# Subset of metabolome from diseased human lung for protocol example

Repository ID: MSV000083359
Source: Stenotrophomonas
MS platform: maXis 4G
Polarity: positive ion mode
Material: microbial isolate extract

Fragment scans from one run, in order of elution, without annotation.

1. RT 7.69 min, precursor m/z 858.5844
294.277 <4>
299.259 <4>
325.274 <100>
326.278 <22>
419.216 <13>
420.220 <4>
462.258 <22>
463.261 <13>
466.293 <63>
467.295 <21>

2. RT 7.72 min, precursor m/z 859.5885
299.259 <15>
325.274 <100>
326.276 <18>
327.285 <5>
453.255 <5>
462.259 <7>
463.263 <7>
466.293 <69>
467.296 <16>
471.270 <7>

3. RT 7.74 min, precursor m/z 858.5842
299.261 <11>
325.274 <100>
326.277 <23>
419.215 <16>
420.217 <4>
462.258 <23>
463.260 <12>
464.266 <4>
466.292 <78>
467.295 <16>

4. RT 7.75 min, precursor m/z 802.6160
357.279 <100>
358.282 <21>
410.327 <33>
411.329 <14>
413.268 <8>
415.282 <50>
433.297 <8>
608.425 <9>
785.592 <15>
786.594 <15>

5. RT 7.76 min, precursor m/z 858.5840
299.253 <4>
325.275 <100>
326.276 <23>
327.280 <4>
419.214 <10>
420.219 <5>
462.257 <15>
463.262 <11>
466.293 <84>
467.296 <29>

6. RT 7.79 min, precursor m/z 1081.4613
614.178 <7>
615.184 <4>
616.175 <100>
617.178 <39>
618.182 <10>
1077.430 <4>
1079.469 <4>
1081.462 <20>

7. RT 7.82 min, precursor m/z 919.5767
313.272 <62>
325.275 <51>
337.280 <15>
440.279 <14>
454.296 <31>
455.288 <15>
466.289 <42>
478.289 <22>
528.366 <100>
529.368 <31>

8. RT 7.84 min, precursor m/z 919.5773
313.274 <44>
325.275 <47>
326.276 <19>
454.292 <39>
466.290 <55>
478.290 <28>
528.365 <100>
529.368 <26>
677.987 <19>
919.582 <25>

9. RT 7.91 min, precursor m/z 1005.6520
216.063 <12>
325.273 <71>
326.276 <23>
448.279 <18>
449.283 <7>
466.292 <100>
467.296 <25>
616.178 <17>
617.185 <13>
1005.653 <37>

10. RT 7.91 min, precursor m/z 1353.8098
325.273 <34>
326.274 <10>
448.283 <15>
466.292 <100>
467.295 <29>
488.276 <19>
910.500 <6>
931.576 <47>
932.581 <31>
933.582 <9>

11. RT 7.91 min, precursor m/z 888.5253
198.053 <3>
220.972 <3>
294.279 <6>
325.274 <52>
326.276 <12>
327.281 <3>
405.240 <3>
448.282 <7>
466.293 <100>
467.295 <21>

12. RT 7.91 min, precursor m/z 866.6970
180.980 <23>
198.990 <17>
202.960 <11>
311.115 <8>
327.337 <100>
328.340 <27>
423.242 <9>
440.269 <10>
441.270 <9>
445.220 <21>

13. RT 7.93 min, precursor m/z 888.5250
155.010 <3>
294.280 <4>
325.273 <46>
326.277 <12>
445.225 <3>
448.283 <6>
449.285 <4>
466.292 <100>
467.296 <21>
468.298 <3>

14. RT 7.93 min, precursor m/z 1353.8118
325.273 <34>
326.279 <8>
448.282 <16>
466.292 <100>
467.205 <9>
467.297 <16>
488.274 <24>
910.506 <9>
931.574 <32>
932.579 <18>

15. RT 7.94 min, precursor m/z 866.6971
180.980 <40>
198.990 <37>
220.973 <20>
311.116 <17>
327.337 <100>
328.338 <25>
423.244 <18>
440.268 <34>
441.270 <23>
445.222 <51>

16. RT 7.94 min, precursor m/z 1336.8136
198.990 <15>
311.115 <19>
423.240 <26>
440.267 <100>
441.270 <21>
445.221 <16>
454.291 <25>
457.295 <11>
466.293 <22>
862.497 <13>

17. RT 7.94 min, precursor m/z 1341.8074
198.990 <20>
325.273 <15>
423.239 <21>
440.268 <60>
441.271 <18>
445.222 <30>
454.292 <30>
466.293 <100>
467.295 <18>
888.519 <16>

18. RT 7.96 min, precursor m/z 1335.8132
198.991 <13>
311.116 <15>
423.241 <28>
424.244 <10>
440.268 <100>
441.270 <21>
454.292 <21>
457.295 <9>
466.293 <17>
862.497 <10>

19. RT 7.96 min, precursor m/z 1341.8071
198.992 <18>
311.115 <11>
325.272 <10>
423.242 <19>
440.267 <85>
441.270 <20>
445.223 <28>
454.292 <11>
466.293 <100>
467.296 <26>

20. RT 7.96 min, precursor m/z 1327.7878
311.114 <7>
313.276 <7>
325.272 <26>
440.269 <23>
445.220 <10>
448.281 <16>
454.292 <9>
466.291 <100>
467.297 <24>
888.528 <13>

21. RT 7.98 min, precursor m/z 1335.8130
198.991 <15>
311.116 <17>
423.241 <29>
440.268 <100>
441.272 <26>
445.223 <12>
454.293 <14>
466.293 <15>
862.501 <13>
879.527 <10>

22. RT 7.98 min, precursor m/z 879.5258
113.132 <12>
180.980 <35>
198.991 <61>
311.117 <15>
313.273 <49>
423.240 <34>
440.268 <100>
441.270 <33>
454.292 <69>
455.296 <22>

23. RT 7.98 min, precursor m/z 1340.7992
198.991 <18>
311.117 <19>
423.240 <27>
424.244 <12>
440.268 <100>
441.271 <40>
445.224 <27>
457.293 <13>
466.293 <38>
862.499 <12>

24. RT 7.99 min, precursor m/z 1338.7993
198.990 <20>
311.116 <15>
423.242 <29>
424.243 <8>
440.268 <100>
441.271 <21>
445.222 <17>
454.294 <11>
457.293 <10>
466.292 <13>

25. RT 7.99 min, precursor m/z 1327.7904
198.989 <18>
311.114 <14>
325.271 <15>
423.241 <15>
440.269 <43>
445.224 <14>
448.282 <14>
454.290 <17>
466.292 <100>
467.295 <23>

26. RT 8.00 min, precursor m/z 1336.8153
198.991 <17>
311.116 <14>
423.242 <27>
440.268 <100>
441.271 <24>
454.293 <18>
457.295 <11>
466.293 <11>
862.499 <10>
879.528 <9>

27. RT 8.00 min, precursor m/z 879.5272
180.981 <40>
198.991 <57>
311.116 <12>
313.273 <46>
314.276 <13>
423.242 <28>
440.267 <95>
441.270 <32>
454.293 <100>
455.296 <24>

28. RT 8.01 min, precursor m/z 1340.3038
198.992 <17>
311.116 <19>
423.241 <25>
440.268 <100>
441.271 <28>
442.267 <13>
445.223 <21>
454.293 <14>
466.293 <26>
862.498 <10>

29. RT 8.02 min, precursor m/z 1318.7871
198.991 <40>
311.117 <31>
313.273 <13>
423.241 <43>
440.267 <100>
441.273 <32>
454.292 <48>
455.296 <16>
457.293 <29>
862.500 <15>

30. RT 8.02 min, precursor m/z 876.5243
180.980 <30>
198.991 <26>
311.116 <9>
313.273 <68>
314.275 <12>
423.240 <18>
440.268 <68>
441.270 <9>
454.292 <100>
455.296 <31>

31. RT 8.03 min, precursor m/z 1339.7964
198.991 <18>
311.116 <15>
423.241 <27>
440.268 <100>
441.270 <26>
445.223 <17>
454.291 <13>
457.294 <12>
466.294 <19>
862.497 <10>

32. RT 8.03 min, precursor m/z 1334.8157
198.991 <19>
311.116 <16>
423.242 <27>
440.268 <100>
441.271 <26>
445.223 <8>
454.293 <24>
457.294 <11>
862.500 <8>
879.527 <8>

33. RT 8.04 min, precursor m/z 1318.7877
198.991 <57>
311.116 <52>
313.274 <12>
423.241 <36>
440.268 <100>
441.271 <18>
454.292 <43>
455.297 <19>
457.293 <26>
862.501 <17>

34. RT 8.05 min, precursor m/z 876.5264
180.981 <27>
198.991 <37>
311.117 <9>
313.275 <51>
314.278 <17>
423.240 <16>
436.281 <10>
440.267 <54>
454.294 <100>
455.297 <24>

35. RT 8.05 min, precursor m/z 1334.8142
198.991 <14>
311.116 <14>
423.241 <23>
440.268 <100>
441.269 <21>
445.222 <8>
454.292 <17>
457.294 <11>
862.499 <13>
879.525 <9>

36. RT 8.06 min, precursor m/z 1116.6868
198.991 <23>
311.115 <26>
423.241 <28>
424.246 <8>
440.267 <100>
441.271 <26>
442.267 <8>
445.223 <13>
454.292 <23>
879.530 <9>

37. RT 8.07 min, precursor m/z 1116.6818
180.979 <8>
198.990 <30>
311.116 <20>
423.240 <27>
440.267 <100>
441.270 <19>
442.266 <7>
445.221 <9>
454.293 <12>
457.292 <8>

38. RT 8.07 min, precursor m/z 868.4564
180.980 <19>
182.976 <12>
198.989 <18>
202.962 <40>
220.973 <47>
333.097 <18>
440.267 <12>
442.268 <12>
445.222 <100>
446.226 <28>

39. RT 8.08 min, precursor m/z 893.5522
113.133 <7>
180.980 <37>
198.991 <52>
311.115 <23>
313.273 <6>
423.240 <20>
440.266 <100>
441.269 <19>
442.269 <7>
454.292 <13>

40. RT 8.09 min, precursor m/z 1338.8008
198.991 <15>
311.116 <15>
423.241 <25>
440.267 <100>
441.271 <22>
445.222 <17>
454.292 <7>
457.293 <11>
862.498 <9>
879.526 <7>

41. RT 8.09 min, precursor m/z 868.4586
180.979 <14>
202.962 <36>
220.973 <49>
424.241 <12>
425.241 <11>
440.266 <16>
441.272 <9>
442.265 <10>
445.223 <100>
446.226 <35>

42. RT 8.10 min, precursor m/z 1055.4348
198.990 <4>
440.257 <6>
614.181 <9>
615.185 <4>
616.175 <100>
617.178 <40>
618.184 <11>

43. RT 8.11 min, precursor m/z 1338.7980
198.991 <16>
311.116 <17>
423.242 <28>
440.268 <100>
441.271 <24>
442.266 <8>
445.222 <19>
454.292 <8>
457.293 <9>
862.497 <8>

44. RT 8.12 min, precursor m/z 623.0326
245.938 <37>
291.942 <27>
393.973 <61>
413.975 <34>
455.985 <64>
475.995 <51>
477.988 <57>
540.005 <91>
558.017 <57>
623.033 <100>

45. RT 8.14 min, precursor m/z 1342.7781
198.990 <22>
423.241 <34>
440.267 <100>
441.269 <41>
442.268 <30>
445.222 <74>
446.226 <18>
468.304 <17>
480.309 <18>
867.457 <17>

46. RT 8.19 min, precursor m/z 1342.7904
198.990 <23>
311.115 <24>
423.239 <35>
440.266 <100>
441.269 <32>
445.223 <85>
446.225 <25>
467.206 <21>
480.308 <61>
867.456 <18>

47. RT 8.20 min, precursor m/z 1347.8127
198.989 <24>
311.116 <17>
423.240 <19>
440.267 <76>
441.268 <29>
445.224 <18>
467.204 <16>
468.307 <16>
480.308 <100>
481.311 <24>

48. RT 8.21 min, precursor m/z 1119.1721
113.131 <7>
180.981 <10>
198.991 <28>
311.116 <26>
423.241 <28>
440.267 <100>
441.270 <30>
445.222 <18>
457.292 <8>
862.500 <10>

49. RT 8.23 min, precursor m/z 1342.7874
198.991 <36>
311.115 <20>
423.241 <36>
440.267 <100>
441.270 <26>
445.223 <80>
446.227 <21>
467.204 <32>
480.308 <57>
867.449 <21>

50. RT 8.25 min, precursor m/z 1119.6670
180.982 <8>
198.991 <29>
311.115 <26>
423.240 <29>
440.267 <100>
441.271 <17>
442.268 <8>
445.223 <18>
457.294 <9>
862.496 <9>

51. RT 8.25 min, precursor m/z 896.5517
113.132 <10>
180.980 <31>
198.991 <46>
311.116 <18>
423.242 <22>
424.243 <9>
440.267 <100>
441.272 <23>
442.265 <7>
445.224 <9>

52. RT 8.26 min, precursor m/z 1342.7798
198.991 <35>
311.115 <25>
423.241 <20>
440.268 <100>
441.268 <30>
445.222 <80>
446.227 <25>
467.203 <23>
468.307 <20>
480.306 <57>

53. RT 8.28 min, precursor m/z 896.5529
180.981 <29>
198.991 <63>
311.118 <10>
423.241 <26>
434.916 <5>
440.268 <100>
441.270 <30>
442.263 <8>
445.219 <5>
883.417 <5>

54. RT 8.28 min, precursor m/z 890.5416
180.979 <9>
198.990 <12>
296.293 <11>
327.289 <76>
328.293 <15>
440.269 <11>
450.294 <13>
467.202 <25>
468.308 <100>
469.310 <29>

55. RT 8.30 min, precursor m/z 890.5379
180.982 <11>
198.991 <11>
327.288 <63>
328.292 <25>
407.252 <8>
440.268 <13>
450.297 <10>
467.204 <18>
468.308 <100>
469.311 <30>

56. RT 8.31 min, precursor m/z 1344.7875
311.117 <22>
423.241 <21>
440.267 <76>
441.267 <26>
445.222 <100>
446.222 <29>
467.203 <47>
468.309 <65>
469.310 <20>
480.307 <49>

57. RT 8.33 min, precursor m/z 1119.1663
180.980 <10>
198.991 <35>
311.115 <20>
423.242 <20>
424.245 <10>
440.268 <100>
441.267 <23>
442.271 <9>
445.221 <25>
468.305 <12>

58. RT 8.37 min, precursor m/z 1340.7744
198.991 <23>
311.115 <17>
423.241 <27>
440.267 <100>
441.269 <27>
445.222 <46>
446.225 <18>
467.202 <18>
468.307 <12>
867.457 <12>

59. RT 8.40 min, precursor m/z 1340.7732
198.990 <13>
311.116 <21>
423.240 <27>
440.266 <100>
441.269 <26>
445.222 <52>
446.227 <11>
467.204 <16>
468.301 <10>
867.456 <13>

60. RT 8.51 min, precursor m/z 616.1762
498.157 <7>
557.163 <65>
558.163 <24>
559.172 <7>
614.173 <9>
616.176 <100>

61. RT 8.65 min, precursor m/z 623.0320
331.952 <36>
351.957 <29>
393.971 <42>
413.977 <58>
455.989 <34>
475.994 <44>
477.991 <55>
540.007 <100>
558.016 <52>
623.028 <87>

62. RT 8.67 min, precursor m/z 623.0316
331.954 <29>
393.972 <32>
413.977 <21>
415.971 <19>
475.996 <25>
477.988 <41>
540.006 <78>
541.008 <17>
558.019 <41>
623.030 <100>

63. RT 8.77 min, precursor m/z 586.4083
301.141 <100>
302.144 <23>
303.144 <4>
308.257 <30>
309.257 <5>
319.148 <2>

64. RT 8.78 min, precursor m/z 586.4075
301.141 <100>
302.144 <20>
303.147 <3>
308.256 <28>
309.259 <4>
319.150 <3>

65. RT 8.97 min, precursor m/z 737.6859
128.107 <9>
145.134 <29>
146.136 <5>
310.310 <13>
369.346 <100>
370.350 <32>

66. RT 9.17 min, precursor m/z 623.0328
353.957 <18>
393.971 <29>
413.972 <18>
415.973 <18>
455.987 <37>
475.998 <42>
477.992 <58>
540.009 <100>
558.015 <34>
623.032 <86>

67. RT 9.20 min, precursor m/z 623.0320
289.946 <20>
331.954 <19>
393.969 <27>
415.970 <17>
455.984 <30>
475.997 <40>
477.986 <28>
540.005 <79>
558.018 <27>
623.032 <100>

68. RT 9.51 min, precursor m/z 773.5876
339.249 <13>
340.256 <6>
457.328 <100>
458.334 <33>
475.340 <9>
476.339 <4>

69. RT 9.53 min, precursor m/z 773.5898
339.251 <16>
457.329 <100>
458.333 <40>
459.335 <7>
475.340 <10>
476.344 <5>

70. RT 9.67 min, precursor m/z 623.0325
267.942 <20>
269.937 <28>
393.969 <48>
455.988 <30>
457.981 <23>
475.996 <28>
477.992 <37>
540.005 <67>
558.018 <34>
623.031 <100>

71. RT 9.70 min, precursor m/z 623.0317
289.944 <28>
331.951 <34>
393.971 <34>
413.979 <29>
455.990 <59>
475.997 <26>
477.990 <44>
540.006 <100>
558.021 <45>
623.033 <100>

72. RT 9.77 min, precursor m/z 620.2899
365.266 <52>
366.264 <13>
393.966 <15>
415.969 <13>
455.985 <24>
475.985 <23>
477.989 <46>
540.004 <100>
541.006 <30>
558.017 <37>

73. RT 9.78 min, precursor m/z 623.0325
289.944 <22>
332.937 <19>
393.971 <32>
413.974 <19>
455.984 <27>
475.995 <19>
477.987 <37>
540.008 <67>
558.014 <19>
623.032 <100>

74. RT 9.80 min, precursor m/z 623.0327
274.937 <23>
331.954 <25>
393.969 <49>
413.977 <31>
455.989 <27>
475.993 <47>
477.992 <39>
540.007 <90>
558.017 <34>
623.033 <100>

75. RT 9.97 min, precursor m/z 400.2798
120.080 <10>
166.086 <27>
397.378 <4>
398.382 <9>
400.278 <100>

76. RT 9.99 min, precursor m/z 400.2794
120.082 <10>
166.086 <14>
397.372 <4>
398.381 <7>
400.279 <100>

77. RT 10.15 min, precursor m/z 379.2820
378.223 <4>
378.298 <37>
379.202 <6>
379.281 <100>

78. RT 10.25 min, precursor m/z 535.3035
257.078 <3>
535.302 <100>

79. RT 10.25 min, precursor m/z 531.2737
121.101 <10>
163.149 <7>
197.081 <100>
198.087 <10>
207.098 <8>
219.100 <12>
231.097 <8>
237.111 <20>
251.127 <12>
513.322 <11>

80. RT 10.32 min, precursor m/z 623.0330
331.954 <24>
351.959 <28>
393.968 <48>
455.989 <31>
457.988 <23>
475.996 <23>
477.990 <65>
540.006 <75>
558.015 <34>
623.032 <100>

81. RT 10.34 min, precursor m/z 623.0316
331.955 <26>
351.960 <18>
393.971 <29>
413.974 <35>
455.990 <22>
475.997 <37>
477.991 <52>
540.006 <63>
558.016 <27>
623.033 <100>

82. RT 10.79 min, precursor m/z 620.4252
351.959 <28>
393.972 <39>
413.975 <32>
415.972 <28>
455.990 <70>
475.992 <49>
477.989 <53>
479.414 <56>
540.005 <100>
558.017 <43>

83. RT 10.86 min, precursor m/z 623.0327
331.954 <24>
393.971 <28>
413.977 <37>
455.989 <27>
475.990 <18>
477.986 <34>
540.008 <71>
541.005 <18>
558.017 <36>
623.030 <100>

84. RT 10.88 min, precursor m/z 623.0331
315.227 <20>
393.971 <18>
415.969 <15>
455.987 <18>
475.995 <33>
477.992 <37>
540.006 <100>
541.007 <17>
558.017 <25>
623.033 <86>

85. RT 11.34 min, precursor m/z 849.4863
285.243 <6>
297.240 <7>
299.258 <100>
300.259 <22>
811.536 <9>
812.544 <5>
847.525 <16>

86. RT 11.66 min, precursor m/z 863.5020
155.011 <5>
299.258 <100>
300.260 <17>
311.259 <24>
312.264 <6>
313.273 <31>
314.278 <13>
361.183 <6>
521.454 <8>
523.472 <9>

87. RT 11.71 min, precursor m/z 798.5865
149.024 <100>
150.027 <10>
167.034 <22>
168.037 <3>
261.149 <5>
279.160 <11>
391.286 <89>
392.288 <21>
393.288 <3>
413.267 <6>

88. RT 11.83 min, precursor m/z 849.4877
137.132 <4>
155.010 <5>
299.258 <100>
300.262 <26>
301.264 <5>
523.468 <15>
524.476 <6>
831.479 <12>
849.488 <4>

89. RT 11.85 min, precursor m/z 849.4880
285.243 <4>
299.257 <100>
300.262 <20>
301.268 <4>
523.473 <17>
524.480 <7>
813.468 <4>
849.490 <5>

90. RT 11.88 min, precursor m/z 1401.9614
195.003 <18>
299.257 <13>
509.458 <48>
510.462 <16>
521.460 <15>
523.470 <100>
524.475 <35>
535.472 <99>
536.476 <29>
1387.948 <11>

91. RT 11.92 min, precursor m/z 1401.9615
195.003 <17>
299.256 <8>
509.458 <30>
521.460 <9>
523.470 <100>
524.474 <43>
535.472 <100>
536.472 <44>
703.453 <14>
717.467 <9>

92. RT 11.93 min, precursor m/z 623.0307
331.950 <46>
349.971 <32>
393.965 <48>
455.988 <65>
457.989 <34>
475.991 <43>
477.989 <56>
540.009 <100>
558.014 <43>
623.028 <86>

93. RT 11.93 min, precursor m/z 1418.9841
195.005 <10>
523.472 <75>
524.475 <27>
535.473 <100>
536.474 <38>
537.475 <13>
547.468 <7>
729.467 <9>
1401.965 <13>
1402.975 <8>

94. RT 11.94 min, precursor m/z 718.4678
123.115 <13>
184.074 <14>
195.003 <100>
523.469 <35>
524.468 <30>
525.478 <85>
526.482 <36>
535.474 <15>
547.472 <12>
718.469 <48>

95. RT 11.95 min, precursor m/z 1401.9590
299.258 <11>
509.451 <12>
521.453 <5>
523.471 <100>
524.475 <35>
535.470 <77>
536.475 <22>
695.478 <6>
707.477 <6>
1401.957 <6>

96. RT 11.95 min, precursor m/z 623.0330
269.937 <30>
331.957 <32>
351.958 <36>
393.973 <46>
413.973 <59>
455.982 <67>
475.993 <36>
477.988 <47>
540.009 <82>
623.034 <100>

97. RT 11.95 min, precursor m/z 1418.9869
195.002 <10>
523.470 <64>
524.473 <24>
535.470 <100>
536.477 <42>
537.479 <10>
707.486 <9>
717.468 <9>
1401.962 <9>
1402.963 <8>

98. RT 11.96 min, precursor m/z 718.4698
123.116 <8>
184.073 <18>
195.003 <100>
299.258 <11>
523.473 <21>
524.473 <36>
525.478 <40>
526.482 <24>
535.473 <18>
718.468 <36>

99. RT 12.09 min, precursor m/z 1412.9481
195.002 <52>
523.470 <89>
524.475 <70>
525.478 <28>
535.474 <17>
695.482 <10>
717.468 <100>
718.466 <42>
1391.975 <12>
1392.971 <9>

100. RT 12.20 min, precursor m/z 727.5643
95.084 <6>
109.101 <4>
135.116 <5>
195.004 <10>
237.223 <4>
299.259 <5>
312.259 <4>
535.472 <100>
536.475 <71>
537.478 <14>

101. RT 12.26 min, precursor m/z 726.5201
109.100 <6>
111.116 <4>
135.115 <6>
219.209 <4>
237.221 <3>
299.258 <8>
311.258 <4>
535.472 <100>
536.475 <43>
537.477 <13>

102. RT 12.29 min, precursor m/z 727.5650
95.085 <4>
153.130 <4>
155.008 <7>
184.072 <4>
195.003 <4>
197.079 <5>
299.258 <8>
535.472 <100>
536.476 <66>
537.478 <18>

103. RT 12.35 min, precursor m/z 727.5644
95.087 <4>
137.132 <5>
195.004 <4>
237.224 <5>
299.258 <8>
300.265 <4>
535.472 <100>
536.476 <66>
537.481 <15>
538.477 <6>

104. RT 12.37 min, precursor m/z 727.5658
95.087 <6>
149.135 <7>
195.005 <4>
299.260 <7>
311.258 <7>
535.471 <100>
536.476 <73>
537.481 <18>

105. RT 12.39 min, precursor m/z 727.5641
109.099 <6>
121.097 <5>
195.004 <10>
237.219 <5>
299.259 <9>
311.258 <6>
314.281 <5>
535.472 <100>
536.476 <64>
537.480 <16>

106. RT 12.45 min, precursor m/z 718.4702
176.989 <5>
184.075 <8>
195.003 <100>
196.007 <8>
523.470 <15>
524.477 <16>
525.476 <22>
526.480 <6>
549.488 <12>
718.474 <35>

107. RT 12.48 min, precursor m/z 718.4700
109.101 <10>
176.994 <10>
184.072 <9>
195.003 <100>
523.471 <20>
524.475 <18>
525.475 <38>
526.484 <17>
549.486 <16>
718.470 <42>

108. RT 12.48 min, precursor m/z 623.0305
331.954 <39>
351.961 <24>
393.968 <33>
455.985 <37>
457.988 <20>
475.991 <30>
477.989 <50>
540.007 <90>
558.013 <52>
623.028 <100>

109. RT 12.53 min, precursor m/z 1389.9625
523.472 <100>
524.475 <52>
525.480 <14>
696.491 <5>
1389.953 <8>

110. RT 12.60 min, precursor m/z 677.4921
184.074 <17>
439.202 <20>
495.264 <59>
496.270 <15>
535.472 <18>
551.326 <22>
552.330 <15>
607.393 <10>
663.452 <100>
664.456 <26>

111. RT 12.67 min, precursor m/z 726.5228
95.086 <5>
299.258 <7>
300.261 <4>
313.274 <5>
535.473 <32>
536.477 <14>
537.487 <100>
538.492 <38>
539.492 <10>
550.488 <4>

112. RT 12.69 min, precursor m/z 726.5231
151.147 <5>
299.258 <5>
313.272 <4>
535.471 <23>
536.473 <9>
537.488 <100>
538.492 <31>
539.493 <8>
585.488 <4>
685.436 <4>

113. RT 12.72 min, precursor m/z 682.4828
439.202 <26>
440.204 <9>
495.266 <93>
496.270 <47>
551.326 <31>
552.331 <16>
607.390 <10>
663.453 <100>
664.455 <40>
665.462 <11>

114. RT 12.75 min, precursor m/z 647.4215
95.088 <2>
109.102 <2>
137.134 <2>
268.262 <4>
509.457 <100>
510.459 <18>
647.422 <7>

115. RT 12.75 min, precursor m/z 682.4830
439.203 <31>
440.206 <13>
495.267 <83>
496.270 <32>
551.328 <27>
552.334 <16>
607.391 <17>
663.454 <100>
664.458 <74>
665.453 <17>

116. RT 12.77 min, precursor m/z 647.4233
109.102 <3>
123.118 <2>
211.206 <3>
254.250 <4>
268.265 <4>
285.242 <3>
299.260 <3>
509.458 <100>
510.459 <20>
647.420 <4>

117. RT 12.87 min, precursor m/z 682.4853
383.141 <10>
439.205 <32>
495.266 <100>
496.269 <43>
551.328 <32>
552.332 <14>
607.393 <17>
663.452 <92>
664.454 <78>
665.461 <23>

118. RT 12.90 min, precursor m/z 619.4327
331.953 <30>
351.957 <28>
415.969 <31>
455.989 <33>
475.994 <42>
477.990 <35>
540.003 <100>
558.018 <32>
